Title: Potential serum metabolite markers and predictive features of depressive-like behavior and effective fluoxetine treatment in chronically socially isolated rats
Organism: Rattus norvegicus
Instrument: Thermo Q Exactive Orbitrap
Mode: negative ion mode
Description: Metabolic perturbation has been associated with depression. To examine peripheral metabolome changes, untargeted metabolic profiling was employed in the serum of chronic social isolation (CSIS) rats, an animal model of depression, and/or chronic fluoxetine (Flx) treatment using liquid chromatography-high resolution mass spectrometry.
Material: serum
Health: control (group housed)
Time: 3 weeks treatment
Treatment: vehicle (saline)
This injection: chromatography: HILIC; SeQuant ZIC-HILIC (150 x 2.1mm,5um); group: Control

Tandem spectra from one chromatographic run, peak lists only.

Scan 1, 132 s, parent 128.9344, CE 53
[54.851,0.78]; [62.575,0.72]; [64.532,0.76]; [67.624,0.88]; [82.834,0.84]; [90.385,0.89]; [91.975,0.98]; [93.632,1.00]; [127.409,0.80].

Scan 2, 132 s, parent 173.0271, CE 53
[53.951,0.20]; [69.943,0.20]; [79.916,0.17]; [93.036,0.80]; [101.006,0.65]; [115.023,0.93]; [173.026,1.00].

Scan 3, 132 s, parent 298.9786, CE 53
[53.073,0.17]; [79.958,0.48]; [80.966,0.29]; [91.976,0.42]; [101.041,0.89]; [120.846,0.22]; [183.047,1.00]; [183.060,0.22]; [298.979,1.00].

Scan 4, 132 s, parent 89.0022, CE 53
[71.014,1.00]; [72.993,0.19]; [87.009,0.78].

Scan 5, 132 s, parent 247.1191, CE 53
[63.103,0.36]; [67.314,0.40]; [75.009,0.79]; [76.213,0.45]; [99.502,0.57]; [135.512,0.45]; [167.072,1.00]; [247.117,0.67].

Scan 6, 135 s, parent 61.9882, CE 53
[61.988,1.00].

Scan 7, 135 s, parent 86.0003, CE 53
[51.897,0.16]; [56.770,0.17]; [60.253,0.17]; [67.740,0.17]; [71.675,0.18]; [75.597,0.21]; [77.263,0.20]; [86.000,1.00].

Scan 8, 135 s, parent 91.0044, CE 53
[55.958,0.95]; [65.015,1.00]; [65.444,0.85].

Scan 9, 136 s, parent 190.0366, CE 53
[115.180,1.00]; [121.463,0.94]; [183.034,0.95].

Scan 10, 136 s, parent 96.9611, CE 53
[55.711,0.01]; [57.253,0.01]; [71.662,0.01]; [79.958,0.27]; [90.133,0.01]; [90.746,0.01]; [92.330,0.01]; [96.961,1.00].

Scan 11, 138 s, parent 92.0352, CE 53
[57.337,0.18]; [59.596,0.17]; [78.458,0.19]; [84.751,0.22]; [92.035,1.00].

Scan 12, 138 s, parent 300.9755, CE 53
[79.958,0.44]; [80.966,0.23]; [81.954,0.05]; [101.041,1.00]; [127.057,0.04]; [155.050,0.04]; [183.046,0.76]; [207.149,0.03]; [221.020,0.13]; [272.837,0.03]; [300.976,0.60].
